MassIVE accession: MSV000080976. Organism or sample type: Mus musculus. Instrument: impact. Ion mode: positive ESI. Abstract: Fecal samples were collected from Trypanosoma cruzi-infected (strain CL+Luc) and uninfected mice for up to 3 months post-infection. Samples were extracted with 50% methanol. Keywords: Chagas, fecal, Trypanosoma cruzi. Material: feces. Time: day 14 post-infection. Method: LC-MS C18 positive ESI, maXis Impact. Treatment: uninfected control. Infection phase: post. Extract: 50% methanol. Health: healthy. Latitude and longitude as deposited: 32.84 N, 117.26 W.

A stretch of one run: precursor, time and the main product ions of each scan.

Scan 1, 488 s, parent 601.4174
HIGH, > 50 % | 325.2128 / 337.2052
MID, 15–50 % | 319.1954 / 338.2081 / 355.2151
LOW, ≤ 15 % | 117.0594 / 117.0952 / 175.1357 / 326.2131 / 447.2572

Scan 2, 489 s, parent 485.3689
HIGH, > 50 % | 321.2763 / 483.3799
LOW, ≤ 15 % | 322.2833 / 482.3659 / 483.3003

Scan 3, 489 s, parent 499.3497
HIGH, > 50 % | 497.3559
MID, 15–50 % | 497.2798
LOW, ≤ 15 % | 133.0919 / 459.2901 / 483.3442

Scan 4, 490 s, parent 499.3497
HIGH, > 50 % | 497.3232 / 497.3628
MID, 15–50 % | 496.3148

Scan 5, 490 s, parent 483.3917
HIGH, > 50 % | 481.3659
MID, 15–50 % | 321.2792 / 480.3194
LOW, ≤ 15 % | 322.2816 / 331.2611 / 399.3241 / 400.3293 / 451.3546 / 453.3688 / 481.2821

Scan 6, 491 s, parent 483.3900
HIGH, > 50 % | 481.3665
MID, 15–50 % | 321.2786 / 453.3735 / 480.3188
LOW, ≤ 15 % | 187.0406 / 399.3204 / 400.3307 / 454.3797 / 481.2607

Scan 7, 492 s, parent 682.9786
HIGH, > 50 % | 117.0950 / 175.1361
MID, 15–50 % | 103.0431 / 157.1065 / 157.1260 / 233.1762 / 361.1863 / 389.2515 / 477.2680 / 651.3981

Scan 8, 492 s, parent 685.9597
HIGH, > 50 % | 117.0950 / 175.1358
MID, 15–50 % | 103.0442 / 157.1247 / 233.1772 / 361.1813 / 477.2719 / 535.3102 / 593.3554 / 651.3938

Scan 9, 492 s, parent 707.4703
HIGH, > 50 % | 117.0945 / 175.1355
MID, 15–50 % | 103.0434 / 157.1062 / 157.1258 / 233.1775 / 389.2524 / 405.2083 / 463.2502 / 521.2945

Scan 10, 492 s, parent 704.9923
HIGH, > 50 % | 117.0946 / 175.1357 / 701.4741
MID, 15–50 % | 157.1240 / 186.1288 / 389.2516 / 405.2090 / 637.3791 / 695.4235 / 701.9712

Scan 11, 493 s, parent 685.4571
HIGH, > 50 % | 103.0423 / 117.0954 / 175.1361 / 389.2525 / 419.2249
MID, 15–50 % | 186.1263 / 233.1768 / 535.3086 / 593.3521 / 651.3966

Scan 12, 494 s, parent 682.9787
HIGH, > 50 % | 117.0947 / 175.1351 / 361.1824 / 679.4607
MID, 15–50 % | 99.0854 / 233.1772 / 419.2244 / 593.3530 / 651.3892 / 656.4423

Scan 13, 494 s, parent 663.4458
HIGH, > 50 % | 103.0430 / 117.0951 / 175.1362 / 491.2806 / 607.3661
MID, 15–50 % | 99.0843 / 157.1270 / 186.1290 / 233.1770 / 433.2438

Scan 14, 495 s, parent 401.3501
HIGH, > 50 % | 97.0690 / 109.0688
MID, 15–50 % | 123.0844 / 299.2384 / 383.3326
LOW, ≤ 15 % | 95.0899 / 110.0725 / 121.1056 / 133.1049 / 149.1358

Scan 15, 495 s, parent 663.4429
HIGH, > 50 % | 103.0432 / 117.0948 / 157.1066 / 175.1364 / 233.1773 / 389.2553 / 433.2400 / 447.2926 / 491.2866 / 607.3704

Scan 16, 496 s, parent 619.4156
HIGH, > 50 % | 583.3952 / 583.8947
MID, 15–50 % | 115.0800 / 117.0956 / 131.0727 / 175.1375 / 519.3137 / 584.4006
LOW, ≤ 15 % | 132.0779 / 337.2397

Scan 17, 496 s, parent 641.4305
HIGH, > 50 % | 117.0944 / 175.1353 / 313.1967 / 389.2143 / 389.2497 / 612.4146
MID, 15–50 % | 117.0594 / 157.1263 / 505.2952 / 612.9123

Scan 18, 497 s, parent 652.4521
HIGH, > 50 % | 99.0850 / 115.0787 / 117.0961 / 131.0742 / 175.1366 / 233.1757 / 549.3232 / 607.3723 / 648.9092 / 649.4075

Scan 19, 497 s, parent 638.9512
HIGH, > 50 % | 117.0599 / 117.0941 / 175.1359 / 389.2528 / 612.4180
MID, 15–50 % | 108.0895 / 157.1072 / 157.1261 / 505.3008 / 612.9175

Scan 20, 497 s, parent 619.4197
HIGH, > 50 % | 117.0964 / 131.0738 / 157.1283 / 447.2959 / 540.0099 / 583.3943 / 583.8915
MID, 15–50 % | 175.1344 / 336.0723 / 584.3992

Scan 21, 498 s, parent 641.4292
HIGH, > 50 % | 117.0942 / 175.1339 / 447.2563 / 563.3398 / 612.4161 / 612.9208
MID, 15–50 % | 389.2169 / 505.3000 / 613.4175 / 621.3836

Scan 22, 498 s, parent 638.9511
HIGH, > 50 % | 117.0950 / 175.1353 / 447.2588 / 612.4166
MID, 15–50 % | 117.0579 / 233.1783 / 389.2153 / 505.2962 / 612.9163 / 621.3849

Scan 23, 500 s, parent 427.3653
HIGH, > 50 % | 165.0950
MID, 15–50 % | 149.0998 / 205.1246
LOW, ≤ 15 % | 81.0748 / 166.0976 / 173.1008 / 177.0931 / 179.1083 / 191.1096 / 219.1456

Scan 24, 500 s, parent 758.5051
HIGH, > 50 % | 117.0952 / 157.1264 / 175.1348 / 186.1269 / 233.1783 / 389.2544 / 739.4494
MID, 15–50 % | 99.0849 / 108.0900 / 333.1517

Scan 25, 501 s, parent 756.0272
HIGH, > 50 % | 117.0950 / 175.1350
MID, 15–50 % | 87.0488 / 115.0797 / 157.1256 / 186.1264 / 233.1775 / 389.2560 / 447.2923 / 752.5085

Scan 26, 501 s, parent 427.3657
HIGH, > 50 % | 165.0939
MID, 15–50 % | 149.0986 / 177.0964 / 191.1101
LOW, ≤ 15 % | 95.0883 / 166.0952 / 175.1148 / 189.0949 / 203.1097 / 205.1262

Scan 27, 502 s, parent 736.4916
HIGH, > 50 % | 117.0945 / 175.1366
MID, 15–50 % | 87.0493 / 157.1071 / 186.1286 / 233.1786 / 389.2539 / 447.2948 / 637.3765 / 695.4207

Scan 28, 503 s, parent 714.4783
HIGH, > 50 % | 103.0425 / 117.0951 / 175.1357 / 477.2666 / 651.3944
MID, 15–50 % | 157.1077 / 389.2507 / 419.2265 / 447.2960 / 709.4368

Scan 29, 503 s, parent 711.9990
HIGH, > 50 % | 117.0946 / 175.1356
MID, 15–50 % | 99.0843 / 103.0431 / 157.1080 / 233.1763 / 389.2551 / 419.2301 / 535.3109 / 651.3882

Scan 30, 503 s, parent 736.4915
HIGH, > 50 % | 117.0943 / 157.1079 / 175.1350 / 233.1785 / 389.2543 / 447.2922 / 695.4214
MID, 15–50 % | 99.0846 / 157.1255 / 347.1692

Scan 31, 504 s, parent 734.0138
HIGH, > 50 % | 117.0942 / 175.1360 / 730.4919
MID, 15–50 % | 108.0901 / 115.0781 / 157.1268 / 233.1778 / 389.2556 / 447.2946 / 730.9904

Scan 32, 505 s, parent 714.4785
HIGH, > 50 % | 117.0948 / 175.1370 / 389.2542 / 651.3970
MID, 15–50 % | 186.1266 / 419.2266 / 447.2944 / 477.2671 / 535.3073 / 709.4333

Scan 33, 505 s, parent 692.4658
HIGH, > 50 % | 103.0429 / 117.0953 / 175.1354 / 375.1996 / 491.2828 / 549.3279 / 607.3685
MID, 15–50 % | 389.2534 / 433.2383 / 665.4105

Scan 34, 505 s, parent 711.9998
HIGH, > 50 % | 117.0941 / 175.1359
MID, 15–50 % | 103.0437 / 233.1777 / 593.3527 / 651.3961 / 708.4872 / 708.7855 / 709.1236 / 709.4497

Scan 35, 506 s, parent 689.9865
HIGH, > 50 % | 117.0947 / 175.1366
MID, 15–50 % | 99.0844 / 103.0427 / 186.1270 / 233.1774 / 375.2018 / 389.2492 / 491.2855 / 607.3697

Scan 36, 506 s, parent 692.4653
HIGH, > 50 % | 117.0940 / 175.1353
MID, 15–50 % | 186.1277 / 233.1752 / 313.2017 / 389.2513 / 433.2422 / 447.2939 / 549.3237 / 607.3677

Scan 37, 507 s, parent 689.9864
HIGH, > 50 % | 117.0941 / 175.1364 / 233.1766
MID, 15–50 % | 103.0423 / 157.1252 / 375.1987 / 389.2504 / 491.2865 / 549.3174 / 665.4037

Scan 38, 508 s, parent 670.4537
HIGH, > 50 % | 117.0941 / 175.1354 / 447.2563 / 641.4383
MID, 15–50 % | 157.1266 / 233.1766 / 389.2477 / 505.2991 / 621.3877 / 641.9357

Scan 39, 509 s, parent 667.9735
HIGH, > 50 % | 117.0936 / 157.1241 / 175.1355 / 665.4362
MID, 15–50 % | 117.0597 / 233.1748 / 389.2453 / 563.3430 / 621.3792 / 665.1043

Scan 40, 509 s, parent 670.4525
HIGH, > 50 % | 117.0950 / 175.1370 / 389.2521 / 447.2581 / 641.4350
MID, 15–50 % | 157.1071 / 389.2143 / 505.3046 / 563.3436 / 621.3873

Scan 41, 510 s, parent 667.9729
HIGH, > 50 % | 117.0936 / 175.1358 / 664.7630 / 665.0959 / 665.4338
MID, 15–50 % | 117.0582 / 447.2592 / 505.3026 / 563.3367 / 621.3808

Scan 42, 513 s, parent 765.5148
HIGH, > 50 % | 103.0432 / 117.0947 / 175.1370
MID, 15–50 % | 157.1071 / 186.1271 / 389.2495 / 447.2953 / 463.2527 / 695.4222 / 753.4615

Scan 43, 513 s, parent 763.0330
HIGH, > 50 % | 117.0941 / 175.1356
MID, 15–50 % | 103.0440 / 157.1067 / 157.1259 / 186.1263 / 233.1760 / 389.2532 / 521.2957 / 695.4202

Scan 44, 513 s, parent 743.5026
HIGH, > 50 % | 117.0947 / 175.1366
MID, 15–50 % | 99.0849 / 157.1066 / 186.1272 / 233.1774 / 389.2530 / 419.2249 / 447.2945 / 505.3375

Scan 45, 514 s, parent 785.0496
HIGH, > 50 % | 117.0939 / 175.1352 / 781.5250
MID, 15–50 % | 157.1060 / 157.1258 / 186.1272 / 233.1781 / 447.2920 / 781.0234 / 782.0316

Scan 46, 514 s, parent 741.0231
HIGH, > 50 % | 117.0945 / 175.1360
MID, 15–50 % | 99.0845 / 103.0430 / 157.1085 / 157.1241 / 233.1773 / 389.2527 / 419.2269 / 447.2961

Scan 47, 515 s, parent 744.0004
HIGH, > 50 % | 117.0942 / 157.1099 / 175.1361 / 186.1264 / 233.1773 / 389.2528 / 447.2944 / 709.4354
MID, 15–50 % | 477.2679 / 651.3945

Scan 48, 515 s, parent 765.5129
HIGH, > 50 % | 117.0945 / 175.1361 / 233.1757
MID, 15–50 % | 99.0840 / 157.1058 / 157.1259 / 186.1272 / 447.2965 / 637.3795 / 695.4204

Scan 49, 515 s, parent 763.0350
HIGH, > 50 % | 99.0846 / 117.0953 / 175.1365 / 233.1788 / 759.5131
MID, 15–50 % | 579.3381 / 637.3803 / 753.4576 / 759.0151 / 760.0174

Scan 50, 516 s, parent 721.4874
HIGH, > 50 % | 117.0941 / 175.1354 / 447.2934
MID, 15–50 % | 186.1277 / 233.1772 / 389.2517 / 433.2422 / 549.3290 / 607.3674 / 665.4120

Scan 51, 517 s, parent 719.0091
HIGH, > 50 % | 117.0947 / 175.1367
MID, 15–50 % | 115.0793 / 157.1066 / 157.1260 / 233.1782 / 447.2935 / 549.3232 / 607.3706 / 665.4042

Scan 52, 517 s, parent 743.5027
HIGH, > 50 % | 117.0944 / 157.1075 / 175.1347
MID, 15–50 % | 103.0428 / 157.1244 / 186.1259 / 233.1755 / 389.2553 / 447.2935 / 709.4343

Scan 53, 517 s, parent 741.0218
HIGH, > 50 % | 117.0949 / 157.1277 / 175.1359 / 233.1768 / 389.2535 / 447.2938 / 737.5011
MID, 15–50 % | 115.0788 / 651.3946 / 738.0000

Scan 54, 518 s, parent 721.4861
HIGH, > 50 % | 117.0947 / 157.1265 / 175.1344 / 186.1269 / 389.2519 / 433.2443 / 491.2859 / 549.3261 / 563.3782 / 607.3663

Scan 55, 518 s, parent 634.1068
HIGH, > 50 % | 117.0949 / 175.1367 / 389.2512 / 447.2927 / 505.3359
MID, 15–50 % | 133.0882 / 233.1771 / 313.2010 / 331.2080 / 448.2947

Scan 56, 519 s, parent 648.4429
HIGH, > 50 % | 612.4156 / 612.9151
MID, 15–50 % | 99.0862 / 117.0957 / 175.1366 / 389.2505 / 447.2907 / 505.3379 / 613.4177 / 645.0806

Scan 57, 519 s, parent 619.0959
HIGH, > 50 % | 99.0839 / 115.0795 / 117.0946 / 133.0899 / 175.1348 / 233.1773 / 371.2388 / 389.2528 / 447.2914 / 505.3382

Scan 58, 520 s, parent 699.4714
HIGH, > 50 % | 117.0941 / 175.1352 / 233.1763 / 389.2498 / 447.2617 / 447.2849 / 505.3035
MID, 15–50 % | 157.1249 / 621.3783 / 679.4261

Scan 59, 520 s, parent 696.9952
HIGH, > 50 % | 117.0943 / 175.1349 / 447.2595
MID, 15–50 % | 87.0478 / 89.0647 / 133.0883 / 157.1253 / 233.1778 / 389.2502 / 563.3396

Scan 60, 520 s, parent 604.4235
HIGH, > 50 % | 117.0942 / 175.1361 / 389.2514 / 447.2932
MID, 15–50 % | 89.0646 / 133.0916 / 233.1752 / 313.2007 / 505.3344 / 553.3199

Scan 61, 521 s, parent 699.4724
HIGH, > 50 % | 117.0951 / 175.1349 / 389.2491 / 447.2920 / 505.2991
MID, 15–50 % | 117.0579 / 186.1273 / 233.1763 / 389.2183 / 563.3407

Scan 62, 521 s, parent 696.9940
HIGH, > 50 % | 117.0941 / 175.1363
MID, 15–50 % | 157.1264 / 233.1770 / 389.2152 / 389.2510 / 505.3014 / 563.3389 / 670.4581 / 679.4261

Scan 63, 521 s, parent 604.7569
HIGH, > 50 % | 117.0949 / 175.1353 / 331.2136 / 389.2532 / 447.2953 / 505.3314 / 553.3177
MID, 15–50 % | 144.0802 / 313.1968 / 495.2767

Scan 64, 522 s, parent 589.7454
HIGH, > 50 % | 117.0936 / 133.0892 / 175.1368 / 313.1975 / 331.2101 / 389.2535 / 447.2918 / 505.3392 / 567.3329
MID, 15–50 % | 451.2522

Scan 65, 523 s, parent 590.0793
HIGH, > 50 % | 117.0952 / 389.2519
MID, 15–50 % | 175.1336 / 313.2050 / 331.2113 / 393.2109 / 447.2958 / 451.2534 / 505.3379 / 567.3362

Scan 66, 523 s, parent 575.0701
HIGH, > 50 % | 117.0939 / 133.0894 / 175.1364 / 313.2027 / 389.2531 / 447.2917 / 505.3340
MID, 15–50 % | 99.0847 / 331.2113 / 563.3782

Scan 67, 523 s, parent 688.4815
HIGH, > 50 % | 115.0808 / 117.0586 / 117.0953 / 175.1343 / 233.1769 / 505.2983 / 684.7791 / 685.1213 / 685.4543
MID, 15–50 % | 447.2548

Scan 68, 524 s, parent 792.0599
HIGH, > 50 % | 117.0949 / 157.1260 / 175.1363 / 233.1774
MID, 15–50 % | 99.0844 / 115.0791 / 186.1260 / 389.2527 / 695.4214 / 753.4647

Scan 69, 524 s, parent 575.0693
HIGH, > 50 % | 117.0943 / 175.1364 / 349.1832 / 389.2494 / 447.2933 / 563.3775
MID, 15–50 % | 133.0901 / 313.1984 / 407.2318 / 505.3345

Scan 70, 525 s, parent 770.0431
HIGH, > 50 % | 117.0949 / 175.1357
MID, 15–50 % | 103.0429 / 157.1250 / 186.1291 / 233.1771 / 447.2915 / 593.3505 / 651.3945 / 767.4764

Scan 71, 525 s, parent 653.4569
HIGH, > 50 % | 87.0501 / 89.0647 / 115.0792 / 117.0948 / 133.0891 / 157.1266 / 175.1359 / 177.1163 / 650.0882 / 650.4095

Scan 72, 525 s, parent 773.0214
HIGH, > 50 % | 773.0100
LOW, ≤ 15 % | 117.0946 / 157.1251 / 175.1362 / 186.1271 / 389.2510 / 447.2949 / 651.3947 / 709.4335 / 767.4775

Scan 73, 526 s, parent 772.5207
HIGH, > 50 % | 117.0954 / 175.1357 / 389.2524 / 447.2967 / 709.4358
MID, 15–50 % | 186.1270 / 233.1771 / 505.3375 / 593.3485 / 767.4771

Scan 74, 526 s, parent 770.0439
HIGH, > 50 % | 117.0951 / 175.1366
MID, 15–50 % | 103.0435 / 157.1252 / 233.1764 / 389.2544 / 419.2304 / 447.2961 / 709.4366 / 767.4761

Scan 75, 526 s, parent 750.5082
HIGH, > 50 % | 117.0947 / 175.1358 / 389.2516 / 607.3672 / 747.4852 / 747.8220 / 748.1565
MID, 15–50 % | 447.2959 / 665.4123 / 748.4882

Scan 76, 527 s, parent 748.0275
HIGH, > 50 % | 117.0948 / 175.1364 / 744.8480 / 745.1829 / 745.5171
MID, 15–50 % | 103.0433 / 157.1253 / 233.1786 / 447.2945 / 745.8495

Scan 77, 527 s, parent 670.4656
HIGH, > 50 % | 670.4578
LOW, ≤ 15 % | 117.0949 / 157.1070 / 175.1367 / 233.1773 / 389.2529 / 447.2934 / 505.3325 / 563.3778 / 621.4178

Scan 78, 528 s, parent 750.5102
HIGH, > 50 % | 117.0950 / 175.1357 / 747.4838 / 747.8191 / 748.1556
MID, 15–50 % | 157.1069 / 233.1778 / 389.2512 / 505.3336 / 607.3688

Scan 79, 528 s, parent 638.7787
HIGH, > 50 % | 89.0642 / 115.0783 / 117.0945 / 133.0896 / 175.1359 / 389.2508 / 447.2910 / 505.3320
MID, 15–50 % | 99.0846 / 491.3235

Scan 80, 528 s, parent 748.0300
HIGH, > 50 % | 744.8491 / 745.1799 / 745.5173
MID, 15–50 % | 103.0431 / 117.0948 / 157.1250 / 175.1367 / 233.1759 / 447.2956 / 745.8506

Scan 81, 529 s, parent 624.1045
HIGH, > 50 % | 622.0292
MID, 15–50 % | 89.0650 / 99.0828 / 117.0950 / 133.0887 / 175.1361 / 177.1158 / 447.2927 / 505.3333
LOW, ≤ 15 % | 419.2643

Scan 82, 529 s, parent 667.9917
HIGH, > 50 % | 117.0946 / 175.1360 / 389.2509 / 447.2945 / 505.3362 / 563.3760
MID, 15–50 % | 99.0850 / 233.1761 / 331.2093 / 621.4219

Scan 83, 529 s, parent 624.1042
HIGH, > 50 % | 117.0949 / 622.0320
MID, 15–50 % | 99.0845 / 133.0899 / 175.1358 / 177.1145 / 313.2025 / 389.2484 / 447.2971 / 621.4163

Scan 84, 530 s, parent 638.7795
HIGH, > 50 % | 117.0951 / 175.1361 / 389.2493 / 447.2969 / 505.3328
MID, 15–50 % | 133.0880 / 144.0814 / 233.1763 / 539.3051 / 597.3484

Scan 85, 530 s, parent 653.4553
HIGH, > 50 % | 99.0853 / 117.0947 / 175.1363 / 389.2508
MID, 15–50 % | 115.0791 / 133.0902 / 157.1241 / 233.1758 / 447.2954 / 505.3391

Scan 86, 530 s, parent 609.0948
HIGH, > 50 % | 117.0950 / 175.1362 / 389.2499
MID, 15–50 % | 89.0640 / 115.0790 / 133.0894 / 177.1145 / 447.2985 / 505.3302 / 606.3979

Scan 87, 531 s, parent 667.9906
HIGH, > 50 % | 117.0953 / 175.1365 / 389.2516 / 447.2959 / 505.3355 / 563.3756 / 664.4257
MID, 15–50 % | 157.1252 / 621.4146 / 664.7610

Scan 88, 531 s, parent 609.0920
HIGH, > 50 % | 117.0942 / 447.2916
MID, 15–50 % | 89.0642 / 133.0888 / 175.1353 / 313.1996 / 389.2484 / 393.2105 / 505.3317 / 606.0502

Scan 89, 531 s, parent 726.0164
HIGH, > 50 % | 117.0944 / 175.1361 / 233.1777
MID, 15–50 % | 157.1263 / 186.1269 / 389.2525 / 447.2927 / 505.3008 / 505.3361 / 563.3378

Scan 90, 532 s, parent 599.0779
HIGH, > 50 % | 596.0589 / 596.3905
MID, 15–50 % | 117.0946 / 596.7275 / 597.0651
LOW, ≤ 15 % | 175.1340 / 233.1754 / 389.2534 / 447.2934 / 505.3372

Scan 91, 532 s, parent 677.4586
HIGH, > 50 % | 117.0941 / 175.1351 / 641.4382 / 674.4401 / 674.7765
MID, 15–50 % | 87.0484 / 89.0654 / 115.0786 / 641.9370 / 674.1113

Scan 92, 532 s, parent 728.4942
HIGH, > 50 % | 117.0952 / 175.1366 / 186.1258 / 233.1793 / 389.2513 / 447.2625 / 447.2918 / 505.2972
MID, 15–50 % | 621.3890 / 679.4254

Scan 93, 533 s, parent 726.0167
HIGH, > 50 % | 117.0954 / 175.1364
MID, 15–50 % | 157.1248 / 233.1775 / 389.2502 / 447.2581 / 447.2949 / 505.2986 / 563.3456 / 621.3884

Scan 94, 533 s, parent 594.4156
HIGH, > 50 % | 89.0649 / 117.0955 / 133.0908 / 175.1354 / 233.1776 / 349.1846 / 389.2494 / 447.2944 / 505.3344 / 581.3484

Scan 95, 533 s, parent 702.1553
HIGH, > 50 % | 117.0949 / 133.0897 / 175.1364 / 699.4708 / 699.9747
MID, 15–50 % | 99.0843 / 157.1253 / 166.0939 / 177.1150 / 233.1778

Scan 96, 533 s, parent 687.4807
HIGH, > 50 % | 89.0647 / 117.0946 / 133.0892 / 175.1360
MID, 15–50 % | 87.0483 / 99.0857 / 157.1255 / 166.0931 / 623.3971 / 681.4416

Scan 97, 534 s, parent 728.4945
HIGH, > 50 % | 117.0951 / 175.1362 / 389.2511 / 447.2916
MID, 15–50 % | 157.1086 / 157.1246 / 389.2191 / 505.3353 / 563.3398 / 621.3989

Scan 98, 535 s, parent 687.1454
HIGH, > 50 % | 117.0945 / 133.0903
MID, 15–50 % | 89.0633 / 99.0859 / 157.1258 / 166.0937 / 175.1342 / 177.1161 / 563.3768 / 684.7761

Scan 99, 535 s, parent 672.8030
HIGH, > 50 % | 670.4562 / 670.9591
LOW, ≤ 15 % | 89.0643 / 115.0784 / 117.0949 / 133.0900 / 175.1355 / 177.1150 / 669.4467 / 669.9488

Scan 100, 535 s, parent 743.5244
HIGH, > 50 % | 117.0951 / 175.1359 / 186.1259 / 389.2542 / 447.2913 / 505.3312
MID, 15–50 % | 233.1790 / 563.3775 / 621.4181 / 679.4570

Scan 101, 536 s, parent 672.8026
HIGH, > 50 % | 670.4578 / 670.9561
MID, 15–50 % | 669.4475 / 669.9545
LOW, ≤ 15 % | 89.0641 / 117.0946 / 133.0897 / 175.1362 / 177.1160 / 669.7659

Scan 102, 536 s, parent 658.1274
HIGH, > 50 % | 89.0644 / 117.0937 / 133.0891 / 175.1366
MID, 15–50 % | 99.0850 / 115.0792 / 233.1765 / 391.2308 / 563.3706 / 655.4312

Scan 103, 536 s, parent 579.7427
HIGH, > 50 % | 117.0949 / 175.1370 / 389.2536 / 447.2929
MID, 15–50 % | 115.0791 / 313.2021 / 331.2103 / 390.2608 / 421.2406 / 505.3368

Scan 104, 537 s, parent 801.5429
HIGH, > 50 % | 117.0949 / 175.1365 / 186.1271
MID, 15–50 % | 157.1253 / 389.2523 / 419.2278 / 447.2945 / 505.3345 / 709.4377 / 767.4771

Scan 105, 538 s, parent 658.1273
HIGH, > 50 % | 117.0944 / 133.0893 / 175.1363
MID, 15–50 % | 89.0646 / 99.0843 / 115.0787 / 157.1259 / 177.1158 / 389.2469 / 637.4104

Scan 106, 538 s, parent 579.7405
HIGH, > 50 % | 117.0956 / 313.2009 / 389.2535 / 447.2924
MID, 15–50 % | 99.0852 / 133.0895 / 331.2099 / 505.3401 / 537.3214 / 563.3752

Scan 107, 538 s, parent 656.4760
HIGH, > 50 % | 117.0938 / 133.0893 / 175.1355 / 177.1157 / 447.2866
MID, 15–50 % | 87.0487 / 99.0839 / 115.0801 / 389.2517 / 654.7593

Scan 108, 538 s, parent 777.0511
HIGH, > 50 % | 117.0942 / 175.1358 / 233.1772
MID, 15–50 % | 99.0848 / 103.0427 / 157.1239 / 389.2510 / 447.2926 / 505.3348 / 549.3268

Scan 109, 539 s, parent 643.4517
HIGH, > 50 % | 99.0843 / 117.0953 / 133.0895 / 175.1349
MID, 15–50 % | 87.0488 / 89.0641 / 115.0797 / 157.1240 / 389.2516 / 447.2955

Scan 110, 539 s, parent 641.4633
HIGH, > 50 % | 117.0956 / 133.0896 / 175.1350
MID, 15–50 % | 99.0844 / 115.0783 / 157.1252 / 177.1165 / 233.1766 / 389.2495 / 447.2866

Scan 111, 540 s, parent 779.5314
HIGH, > 50 % | 117.0948 / 157.1248 / 175.1358 / 447.2932
MID, 15–50 % | 99.0850 / 186.1272 / 389.2517 / 491.2830 / 505.3369 / 665.4056

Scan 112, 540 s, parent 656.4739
HIGH, > 50 % | 99.0852 / 117.0943 / 133.0893 / 175.1364 / 389.2518 / 447.2939 / 505.3352 / 563.3746
MID, 15–50 % | 144.0810 / 233.1770

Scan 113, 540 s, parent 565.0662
HIGH, > 50 % | 117.0941 / 310.3110 / 389.2483 / 447.2971 / 551.3472 / 563.3751
MID, 15–50 % | 282.2816 / 313.2033 / 435.2635 / 493.3019

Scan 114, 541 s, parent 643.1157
HIGH, > 50 % | 117.0940 / 133.0894 / 389.2512 / 447.2910 / 505.3337
MID, 15–50 % | 99.0838 / 175.1338 / 563.3801 / 611.3598 / 621.4207

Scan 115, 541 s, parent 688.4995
HIGH, > 50 % | 117.0945 / 175.1362 / 389.2532 / 447.2934 / 505.3364
MID, 15–50 % | 157.1241 / 233.1783 / 563.3777 / 621.4229 / 679.4580

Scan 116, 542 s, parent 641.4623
HIGH, > 50 % | 117.0943 / 133.0894 / 175.1355 / 389.2528 / 447.2915 / 505.3356 / 639.4079
MID, 15–50 % | 99.0846 / 233.1772 / 563.3756

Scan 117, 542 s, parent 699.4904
HIGH, > 50 % | 117.0948 / 175.1359 / 389.2520 / 447.2929 / 505.3344 / 563.3763 / 621.4185
MID, 15–50 % | 157.1059 / 186.1281 / 679.4586

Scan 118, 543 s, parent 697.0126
HIGH, > 50 % | 117.0944 / 175.1356 / 389.2509 / 447.2936 / 505.3347 / 563.3770 / 693.7898
MID, 15–50 % | 233.1768 / 621.4189 / 694.1219
